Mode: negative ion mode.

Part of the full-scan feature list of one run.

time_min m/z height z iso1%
5.00 617.282 1.4e2 - -
5.02 845.254 9.0e1 1 50
5.03 571.259 2.2e2 - -
5.03 519.187 6.3e1 - -
5.07 505.139 2.5e2 - -
5.07 389.128 2.3e2 1 33
5.07 791.284 1.9e2 1 48
5.07 207.030 1.4e2 - -
5.07 701.212 6.3e1 - -
5.09 793.296 2.4e2 1 47
5.09 409.190 2.4e2 - -
5.09 557.194 8.5e1 - -
5.09 419.148 7.9e1 - -
5.09 657.116 7.9e1 - -
5.09 656.113 7.3e1 - -
5.09 611.113 6.9e1 - -
5.10 469.209 1.5e3 1 29
5.10 427.200 2.9e2 - -
5.10 783.287 1.8e2 - -
5.10 837.318 1.7e2 - -
5.10 613.109 1.3e2 - -
5.10 189.019 1.2e2 - -
5.10 323.043 1.0e2 - -
5.10 784.300 8.9e1 - -
5.12 257.130 1.6e2 - -
5.12 501.161 8.3e1 - -
5.14 805.289 7.6e1 - -
5.15 809.324 2.5e2 - -
5.15 439.165 1.2e2 - -
5.15 514.111 9.0e1 - -
5.15 416.202 7.2e1 - -
5.17 822.261 1.9e2 - -
5.17 473.207 9.0e1 - -
5.17 821.316 8.9e1 - -
5.19 633.259 2.6e3 1 38
5.19 589.269 9.6e2 1 42
5.19 466.200 4.8e2 1 35
5.19 510.190 2.6e2 1 30
5.19 689.182 2.4e2 1 57
5.19 733.184 1.0e2 - -
5.19 779.144 9.8e1 - -
5.19 411.168 9.4e1 - -
5.19 566.114 8.8e1 - -
5.19 605.266 7.7e1 - -
5.19 775.164 7.2e1 - -
5.20 808.318 2.8e2 - -
5.20 649.257 2.5e2 1 43
5.20 863.235 7.5e1 - -
5.22 587.254 1.6e2 1 43
5.24 501.163 7.3e2 1 20
5.24 731.224 1.1e2 - -
5.26 469.202 8.6e1 - -
5.26 791.308 7.4e1 - -
5.27 745.314 9.2e2 1 45
5.27 838.320 8.6e1 - -
5.29 419.139 2.6e2 - -
5.31 471.227 3.0e2 - -
5.31 1193.477 1.3e2 - -
5.32 631.242 3.3e2 - -
5.32 415.198 2.4e2 - -
5.32 1381.542 1.9e2 - -
5.32 875.256 1.4e2 - -
5.32 632.253 1.3e2 - -
5.32 874.251 8.6e1 - -
5.32 665.259 7.2e1 - -
5.34 821.335 6.7e3 1 39
5.34 777.338 7.6e2 1 46
5.34 837.325 5.0e2 - -
5.34 663.271 4.6e2 1 38
5.34 877.254 3.7e2 1 53
5.34 949.218 1.6e2 - -
5.34 947.215 1.4e2 - -
5.34 780.322 9.0e1 - -
5.34 796.310 8.5e1 - -
5.34 881.252 6.7e1 - -
5.36 619.274 1.8e2 1 50
5.36 839.324 1.1e2 - -
5.37 469.209 5.4e2 - -
5.37 385.153 3.2e2 - -
5.37 427.199 2.2e2 - -
5.37 223.101 1.2e2 - -
5.37 441.077 9.1e1 - -
5.37 999.280 9.0e1 1 51
5.37 179.109 8.8e1 - -
5.37 685.077 6.5e1 - -
5.39 1021.293 2.5e2 - -
5.39 409.188 1.4e2 - -
5.39 515.214 1.0e2 - -
5.39 659.118 9.8e1 - -
5.39 1191.463 8.8e1 - -
5.41 419.092 1.2e3 1 26
5.41 605.268 2.4e2 - -
5.41 791.269 1.7e2 - -
5.41 215.030 1.1e2 - -
5.41 1097.357 9.8e1 - -
5.43 681.374 8.4e1 - -
5.44 763.323 3.0e2 1 46
5.44 677.258 7.2e1 - -
5.46 660.269 1.2e2 - -
5.48 503.178 1.1e2 - -
